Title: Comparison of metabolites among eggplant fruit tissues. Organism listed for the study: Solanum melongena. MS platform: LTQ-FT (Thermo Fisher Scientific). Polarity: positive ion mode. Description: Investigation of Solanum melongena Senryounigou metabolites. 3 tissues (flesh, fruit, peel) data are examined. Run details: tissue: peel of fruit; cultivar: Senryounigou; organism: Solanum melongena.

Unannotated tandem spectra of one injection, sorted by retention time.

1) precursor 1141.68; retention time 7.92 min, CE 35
mz_values <- c(1010.63, 1081.65, 1082.66, 1083.62, 1084.67, 1121.65, 1122.66, 1123.66)
intensity_values <- c(6, 100, 64, 21, 8, 36, 22, 10)

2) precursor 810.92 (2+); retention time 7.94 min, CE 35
mz_values <- c(308.30, 666.06, 666.94, 679.91, 680.54, 722.67, 723.69, 727.35, 727.99, 736.40, 737.07, 738.14, 788.13, 788.92, 793.47, 794.61, 994.58, 995.43, 1065.54, 1066.47, 1164.56, 1165.60, 1166.55, 1221.60, 1222.62, 1223.70)
intensity_values <- c(7, 33, 8, 67, 63, 30, 6, 4, 11, 96, 100, 10, 25, 5, 13, 5, 6, 5, 14, 7, 29, 18, 7, 11, 10, 6)

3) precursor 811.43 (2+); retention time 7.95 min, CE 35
mz_values <- c(308.31, 666.21, 667.22, 680.09, 681.07, 722.38, 723.23, 727.71, 728.50, 736.39, 737.10, 738.00, 787.94, 788.55, 793.37, 794.14, 994.47, 1065.53, 1066.55, 1164.57, 1165.63, 1166.68, 1221.59, 1222.63)
intensity_values <- c(4, 24, 4, 74, 18, 16, 14, 12, 6, 100, 93, 11, 15, 17, 8, 5, 9, 10, 8, 28, 16, 7, 11, 8)

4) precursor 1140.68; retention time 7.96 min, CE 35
mz_values <- c(1010.55, 1081.61, 1082.65, 1083.66, 1084.73, 1121.70, 1122.64, 1123.65)
intensity_values <- c(5, 100, 54, 20, 7, 33, 23, 7)

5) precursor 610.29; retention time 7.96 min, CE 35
mz_values <- c(195.10, 236.26, 365.38, 366.27, 368.26, 396.43, 397.26, 398.26, 436.27, 448.28, 449.28, 450.36, 577.30, 578.35, 592.35)
intensity_values <- c(23, 9, 15, 4, 12, 4, 100, 26, 14, 96, 24, 5, 23, 6, 5)

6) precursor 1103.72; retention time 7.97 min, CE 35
mz_values <- c(391.24, 392.32, 485.33, 486.38, 487.36, 504.32, 514.30, 536.31, 607.15, 608.36, 632.36, 647.29, 648.27, 665.30, 666.41, 667.47, 746.65, 834.50, 860.30, 891.35, 892.37, 893.35, 1043.39, 1044.51, 1045.49, 1083.57, 1084.84)
intensity_values <- c(5, 5, 16, 18, 6, 4, 5, 9, 17, 8, 7, 18, 5, 100, 47, 8, 4, 6, 8, 8, 16, 9, 38, 19, 8, 24, 12)

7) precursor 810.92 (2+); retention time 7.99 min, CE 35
mz_values <- c(308.32, 665.78, 666.64, 679.85, 680.60, 722.53, 723.17, 736.63, 737.62, 787.90, 788.58, 793.17, 793.84, 994.69, 1065.51, 1066.67, 1164.58, 1165.59, 1221.53, 1222.65)
intensity_values <- c(5, 8, 10, 49, 32, 14, 9, 100, 20, 13, 7, 5, 6, 6, 8, 7, 19, 13, 10, 8)

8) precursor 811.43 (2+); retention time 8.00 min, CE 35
mz_values <- c(308.31, 666.12, 666.98, 680.10, 681.03, 722.59, 723.65, 727.69, 728.48, 736.38, 737.06, 738.10, 780.12, 788.18, 789.10, 793.10, 794.03, 994.46, 995.48, 1065.56, 1066.54, 1164.56, 1165.57, 1166.62, 1221.59, 1222.58)
intensity_values <- c(6, 21, 8, 93, 25, 20, 6, 11, 8, 100, 94, 14, 5, 23, 8, 15, 9, 9, 4, 13, 10, 30, 23, 8, 14, 7)

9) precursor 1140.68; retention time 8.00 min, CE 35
mz_values <- c(1081.64, 1082.66, 1083.66, 1084.74, 1121.66, 1122.66, 1123.73)
intensity_values <- c(100, 55, 26, 6, 32, 21, 9)

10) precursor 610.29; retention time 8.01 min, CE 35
mz_values <- c(195.06, 236.10, 365.17, 366.23, 368.26, 395.35, 396.39, 397.30, 398.33, 436.32, 448.32, 449.35, 577.37, 578.35)
intensity_values <- c(17, 8, 10, 4, 9, 4, 7, 100, 24, 13, 99, 25, 23, 6)

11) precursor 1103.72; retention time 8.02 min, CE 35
mz_values <- c(339.30, 485.35, 486.38, 487.29, 504.25, 607.29, 632.40, 647.29, 648.37, 665.28, 666.31, 667.44, 834.46, 859.39, 875.71, 891.58, 892.38, 1043.42, 1044.58, 1045.67, 1046.53, 1083.63, 1084.73)
intensity_values <- c(4, 12, 8, 5, 8, 13, 9, 20, 7, 100, 30, 10, 7, 4, 4, 4, 18, 41, 31, 4, 5, 25, 14)

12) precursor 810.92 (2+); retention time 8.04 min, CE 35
mz_values <- c(308.25, 666.13, 667.06, 679.85, 680.53, 681.39, 722.66, 727.77, 736.64, 737.60, 787.92, 788.64, 793.58, 994.57, 1065.64, 1066.59, 1164.58, 1165.60, 1221.64, 1222.63)
intensity_values <- c(4, 17, 6, 38, 36, 4, 17, 6, 100, 19, 7, 13, 8, 6, 11, 7, 21, 13, 9, 6)

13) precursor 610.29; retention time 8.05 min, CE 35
mz_values <- c(195.08, 236.20, 365.22, 368.26, 397.24, 398.30, 399.30, 436.19, 448.27, 449.31, 577.27, 578.37)
intensity_values <- c(18, 7, 13, 8, 94, 21, 5, 12, 100, 26, 24, 9)

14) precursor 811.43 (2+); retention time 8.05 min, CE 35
mz_values <- c(665.87, 666.65, 679.87, 680.56, 722.61, 727.72, 736.63, 737.62, 787.88, 788.54, 793.24, 994.58, 1065.56, 1066.65, 1164.62, 1165.59, 1221.57, 1222.60)
intensity_values <- c(9, 10, 30, 32, 13, 5, 100, 24, 9, 10, 8, 4, 9, 4, 18, 12, 7, 5)

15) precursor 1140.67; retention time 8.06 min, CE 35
mz_values <- c(1010.71, 1081.65, 1082.69, 1083.67, 1084.75, 1121.67, 1122.65, 1123.60)
intensity_values <- c(5, 100, 55, 19, 7, 35, 19, 9)

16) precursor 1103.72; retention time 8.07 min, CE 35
mz_values <- c(339.30, 391.26, 485.44, 486.41, 504.27, 598.53, 607.41, 632.40, 647.41, 648.45, 665.33, 666.42, 745.77, 746.50, 859.46, 892.52, 893.51, 1043.55, 1044.61, 1045.57, 1083.58, 1084.54, 1085.54)
intensity_values <- c(8, 5, 9, 12, 8, 4, 9, 9, 25, 9, 100, 45, 6, 4, 5, 15, 5, 34, 26, 4, 20, 15, 5)

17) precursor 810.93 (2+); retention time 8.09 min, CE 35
mz_values <- c(421.50, 439.38, 666.12, 667.07, 679.82, 680.57, 722.39, 723.05, 727.74, 736.33, 737.08, 738.00, 788.08, 789.28, 793.27, 994.39, 1065.45, 1066.44, 1067.68, 1164.50, 1165.58, 1221.59, 1222.56)
intensity_values <- c(4, 5, 36, 10, 41, 65, 21, 21, 13, 100, 92, 10, 27, 9, 12, 5, 18, 10, 5, 30, 24, 11, 7)

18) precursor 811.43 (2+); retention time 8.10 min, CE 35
mz_values <- c(666.18, 680.10, 681.11, 722.66, 727.79, 736.65, 737.63, 788.13, 789.11, 793.19, 1065.54, 1164.62, 1165.59, 1221.66, 1222.78)
intensity_values <- c(16, 58, 10, 14, 5, 100, 23, 15, 6, 6, 8, 16, 11, 7, 5)

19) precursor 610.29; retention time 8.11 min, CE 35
mz_values <- c(195.19, 236.10, 365.26, 366.34, 368.19, 396.71, 397.34, 398.29, 436.26, 448.25, 449.23, 577.30, 578.43)
intensity_values <- c(15, 10, 15, 6, 12, 12, 93, 25, 11, 100, 23, 24, 8)

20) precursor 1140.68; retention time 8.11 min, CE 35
mz_values <- c(1010.58, 1081.66, 1082.62, 1083.65, 1084.76, 1121.67, 1122.65, 1123.80, 1124.68)
intensity_values <- c(7, 100, 57, 23, 9, 44, 21, 10, 5)

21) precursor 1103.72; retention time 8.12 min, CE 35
mz_values <- c(339.20, 485.36, 486.32, 607.31, 608.27, 632.26, 647.29, 648.28, 665.36, 666.42, 667.49, 745.43, 834.45, 859.59, 892.20, 893.51, 1043.44, 1044.47, 1045.49, 1083.59, 1084.56, 1085.58)
intensity_values <- c(7, 12, 12, 6, 7, 5, 21, 8, 100, 44, 8, 5, 7, 4, 20, 5, 34, 19, 5, 14, 7, 7)

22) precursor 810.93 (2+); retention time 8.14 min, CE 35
mz_values <- c(666.10, 679.78, 680.50, 722.72, 736.62, 737.58, 788.20, 789.11, 793.18, 1065.45, 1164.62, 1165.62, 1221.62, 1222.57)
intensity_values <- c(17, 33, 29, 16, 100, 14, 18, 4, 6, 8, 18, 9, 8, 5)

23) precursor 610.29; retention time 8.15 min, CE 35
mz_values <- c(195.13, 236.22, 365.29, 366.30, 368.25, 397.22, 398.35, 436.17, 448.25, 449.23, 577.35, 578.34)
intensity_values <- c(13, 7, 14, 4, 10, 98, 25, 11, 100, 21, 24, 7)

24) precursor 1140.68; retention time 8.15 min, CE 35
mz_values <- c(1081.61, 1082.66, 1083.64, 1084.72, 1121.70, 1122.69, 1123.63)
intensity_values <- c(100, 62, 19, 7, 37, 19, 8)

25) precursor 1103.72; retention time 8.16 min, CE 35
mz_values <- c(339.29, 485.34, 486.35, 504.53, 536.26, 607.48, 632.19, 633.41, 637.33, 647.41, 648.34, 665.34, 666.34, 667.38, 745.45, 746.40, 834.29, 835.34, 859.49, 892.43, 893.61, 1043.52, 1044.52, 1083.64, 1084.90, 1085.73)
intensity_values <- c(5, 8, 20, 5, 6, 11, 8, 5, 5, 25, 11, 100, 39, 6, 5, 5, 6, 5, 4, 25, 8, 40, 17, 25, 13, 6)

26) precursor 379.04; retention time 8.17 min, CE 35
mz_values <- c(310.02, 311.00, 311.95)
intensity_values <- c(100, 14, 32)

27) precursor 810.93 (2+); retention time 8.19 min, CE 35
mz_values <- c(308.19, 538.43, 666.07, 667.09, 680.14, 681.18, 722.60, 723.37, 727.63, 736.39, 737.06, 738.03, 787.91, 788.65, 793.29, 994.55, 995.44, 1065.53, 1066.53, 1164.59, 1165.61, 1166.66, 1221.58, 1222.59, 1223.69)
intensity_values <- c(5, 4, 26, 8, 98, 18, 28, 8, 10, 90, 100, 9, 17, 15, 9, 7, 5, 14, 6, 36, 18, 7, 16, 14, 4)

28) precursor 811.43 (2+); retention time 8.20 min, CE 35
mz_values <- c(666.08, 680.05, 681.11, 722.50, 723.11, 727.74, 736.66, 737.45, 738.07, 788.18, 789.29, 793.14, 793.95, 994.44, 1065.48, 1066.49, 1164.58, 1165.64, 1166.59, 1221.65, 1222.63)
intensity_values <- c(17, 53, 12, 10, 9, 5, 100, 15, 4, 18, 4, 6, 9, 5, 10, 4, 16, 13, 5, 10, 5)

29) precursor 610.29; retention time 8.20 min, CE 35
mz_values <- c(195.15, 236.23, 365.25, 366.26, 368.27, 396.72, 397.36, 398.36, 436.11, 448.30, 449.32, 577.29, 578.37)
intensity_values <- c(17, 6, 12, 6, 10, 16, 89, 26, 13, 100, 22, 23, 8)

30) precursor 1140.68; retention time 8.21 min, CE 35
mz_values <- c(1010.52, 1081.63, 1082.67, 1083.65, 1084.63, 1121.71, 1122.73, 1123.66)
intensity_values <- c(6, 100, 62, 19, 10, 39, 18, 10)

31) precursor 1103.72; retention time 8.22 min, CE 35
mz_values <- c(339.27, 485.34, 486.41, 598.41, 607.25, 608.47, 632.33, 647.37, 648.29, 665.31, 666.36, 667.39, 745.59, 834.66, 859.64, 891.64, 892.39, 893.36, 1043.45, 1044.43, 1045.52, 1083.55, 1084.60, 1085.87)
intensity_values <- c(5, 24, 15, 7, 7, 5, 7, 16, 9, 100, 41, 9, 4, 7, 4, 5, 13, 6, 35, 18, 8, 19, 18, 5)

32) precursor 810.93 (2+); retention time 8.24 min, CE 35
mz_values <- c(665.80, 666.55, 679.83, 680.57, 722.66, 727.71, 736.67, 737.56, 788.11, 793.59, 1065.55, 1164.53, 1165.59, 1166.59, 1221.53, 1222.58)
intensity_values <- c(6, 10, 35, 34, 14, 6, 100, 20, 17, 10, 8, 19, 10, 5, 8, 6)

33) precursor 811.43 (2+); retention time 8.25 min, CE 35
mz_values <- c(666.14, 667.04, 680.05, 681.09, 722.61, 728.10, 736.65, 737.60, 788.18, 789.09, 793.64, 1065.54, 1164.61, 1165.61, 1221.64, 1222.64)
intensity_values <- c(13, 4, 58, 13, 15, 4, 100, 20, 14, 4, 8, 6, 17, 12, 7, 5)

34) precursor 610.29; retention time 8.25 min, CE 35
mz_values <- c(195.16, 236.23, 365.32, 366.41, 368.23, 397.22, 398.30, 399.42, 436.24, 448.27, 449.28, 577.34, 578.37)
intensity_values <- c(16, 9, 14, 4, 12, 100, 26, 4, 13, 97, 28, 22, 10)

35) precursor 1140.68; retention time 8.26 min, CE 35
mz_values <- c(1054.51, 1081.63, 1082.62, 1083.72, 1084.72, 1121.71, 1122.72, 1123.68)
intensity_values <- c(5, 100, 60, 24, 8, 42, 20, 9)

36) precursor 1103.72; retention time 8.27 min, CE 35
mz_values <- c(339.16, 391.38, 485.39, 486.36, 504.41, 514.39, 536.22, 607.42, 632.33, 647.44, 648.55, 665.33, 666.36, 667.37, 834.52, 891.49, 892.46, 893.53, 1043.50, 1044.51, 1083.59, 1084.70)
intensity_values <- c(6, 4, 13, 16, 4, 6, 4, 14, 8, 13, 8, 100, 26, 9, 9, 5, 8, 6, 38, 17, 19, 16)

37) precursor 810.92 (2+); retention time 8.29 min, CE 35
mz_values <- c(665.87, 666.68, 679.83, 680.55, 681.44, 722.64, 736.64, 737.52, 788.16, 789.02, 793.34, 994.51, 1065.52, 1066.48, 1164.54, 1165.54, 1221.61, 1222.59)
intensity_values <- c(10, 11, 40, 29, 5, 22, 100, 22, 18, 4, 10, 4, 7, 4, 22, 11, 10, 6)

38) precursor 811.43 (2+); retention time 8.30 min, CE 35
mz_values <- c(308.36, 666.10, 666.95, 680.17, 681.21, 722.61, 723.58, 728.15, 736.65, 737.59, 788.16, 789.29, 793.28, 794.02, 994.63, 1065.54, 1066.58, 1164.52, 1165.57, 1166.62, 1221.64, 1222.79)
intensity_values <- c(5, 19, 5, 59, 11, 12, 4, 5, 100, 22, 19, 4, 5, 5, 4, 11, 4, 18, 15, 4, 8, 5)

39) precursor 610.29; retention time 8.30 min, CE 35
mz_values <- c(174.15, 195.10, 236.13, 365.26, 366.31, 368.26, 396.50, 397.25, 398.27, 436.38, 437.33, 448.22, 449.28, 577.31, 578.24)
intensity_values <- c(4, 13, 10, 13, 6, 11, 10, 97, 25, 11, 4, 100, 30, 28, 10)

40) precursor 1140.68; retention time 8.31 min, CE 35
mz_values <- c(1010.50, 1053.63, 1081.65, 1082.68, 1083.63, 1084.60, 1121.65, 1122.58, 1123.70)
intensity_values <- c(6, 4, 100, 56, 29, 11, 35, 21, 6)

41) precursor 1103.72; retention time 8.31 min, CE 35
mz_values <- c(485.22, 486.31, 504.30, 514.39, 598.46, 607.35, 632.23, 647.28, 648.27, 665.32, 666.39, 667.47, 746.36, 834.46, 891.53, 892.47, 893.51, 1043.56, 1044.56, 1045.56, 1083.67, 1084.64, 1085.72)
intensity_values <- c(21, 14, 6, 4, 4, 14, 8, 13, 7, 100, 37, 6, 5, 5, 5, 20, 10, 35, 18, 5, 18, 13, 5)

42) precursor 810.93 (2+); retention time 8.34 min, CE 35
mz_values <- c(665.85, 666.52, 679.84, 680.52, 722.71, 736.69, 737.59, 788.12, 793.18, 793.84, 994.47, 1065.54, 1164.61, 1165.72, 1221.58, 1222.59)
intensity_values <- c(9, 9, 26, 33, 16, 100, 16, 13, 4, 5, 4, 8, 18, 10, 9, 5)

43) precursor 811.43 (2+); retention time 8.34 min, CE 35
mz_values <- c(665.89, 666.62, 680.14, 681.11, 722.67, 723.58, 727.67, 736.64, 737.56, 788.06, 792.94, 793.64, 994.54, 1065.57, 1066.66, 1164.55, 1165.59, 1166.63, 1221.68)
intensity_values <- c(13, 10, 62, 12, 16, 5, 7, 100, 27, 20, 6, 7, 6, 9, 5, 19, 11, 4, 12)

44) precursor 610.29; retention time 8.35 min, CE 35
mz_values <- c(195.11, 236.20, 365.27, 368.30, 395.19, 397.21, 398.34, 436.31, 437.25, 448.25, 449.31, 450.38, 577.30, 578.38)
intensity_values <- c(14, 6, 12, 10, 4, 100, 29, 15, 5, 99, 21, 4, 24, 8)

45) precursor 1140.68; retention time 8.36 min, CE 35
mz_values <- c(1010.54, 1081.63, 1082.65, 1083.66, 1084.78, 1121.69, 1122.71, 1123.68)
intensity_values <- c(5, 100, 57, 22, 8, 35, 27, 9)

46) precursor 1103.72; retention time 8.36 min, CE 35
mz_values <- c(339.46, 485.30, 486.39, 487.17, 504.39, 536.41, 598.53, 607.19, 632.39, 647.34, 648.39, 665.27, 666.28, 667.42, 745.49, 835.55, 859.35, 891.76, 892.55, 893.46, 1043.41, 1044.48, 1045.55, 1083.64, 1084.76, 1085.70)
intensity_values <- c(8, 14, 12, 5, 6, 6, 5, 12, 8, 29, 9, 100, 40, 10, 7, 4, 8, 4, 15, 5, 36, 20, 9, 28, 14, 5)

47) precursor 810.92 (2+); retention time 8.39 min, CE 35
mz_values <- c(308.27, 666.11, 666.94, 671.51, 680.06, 681.03, 722.32, 722.98, 727.75, 728.58, 736.37, 736.97, 737.61, 787.94, 788.62, 793.55, 994.43, 995.47, 1065.52, 1066.51, 1164.58, 1165.60, 1166.72, 1221.59, 1222.65, 1223.69)
intensity_values <- c(6, 34, 6, 4, 100, 24, 20, 14, 12, 5, 85, 73, 37, 17, 16, 19, 8, 4, 12, 8, 30, 21, 5, 16, 12, 5)

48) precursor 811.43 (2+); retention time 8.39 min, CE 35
mz_values <- c(666.08, 666.95, 679.83, 680.53, 722.62, 727.73, 728.74, 736.62, 737.57, 788.19, 789.02, 793.20, 1065.48, 1066.61, 1164.60, 1165.52, 1166.68, 1221.60, 1222.65)
intensity_values <- c(15, 6, 37, 26, 14, 7, 5, 100, 25, 17, 5, 10, 8, 5, 18, 12, 5, 9, 5)

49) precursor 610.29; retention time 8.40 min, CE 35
mz_values <- c(195.07, 236.21, 365.29, 366.26, 368.22, 397.19, 398.27, 436.23, 448.24, 449.30, 450.37, 577.36, 578.38, 592.33)
intensity_values <- c(17, 8, 11, 5, 11, 100, 25, 14, 98, 24, 4, 22, 9, 5)

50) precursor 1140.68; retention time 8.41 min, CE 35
mz_values <- c(1010.54, 1053.71, 1081.66, 1082.66, 1083.71, 1084.80, 1121.63, 1122.71, 1123.72)
intensity_values <- c(4, 5, 100, 49, 21, 8, 40, 18, 8)

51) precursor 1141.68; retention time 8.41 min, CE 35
mz_values <- c(1010.66, 1011.65, 1081.69, 1082.73, 1083.64, 1084.78, 1121.69, 1122.66, 1123.72)
intensity_values <- c(7, 5, 100, 73, 27, 10, 43, 25, 16)
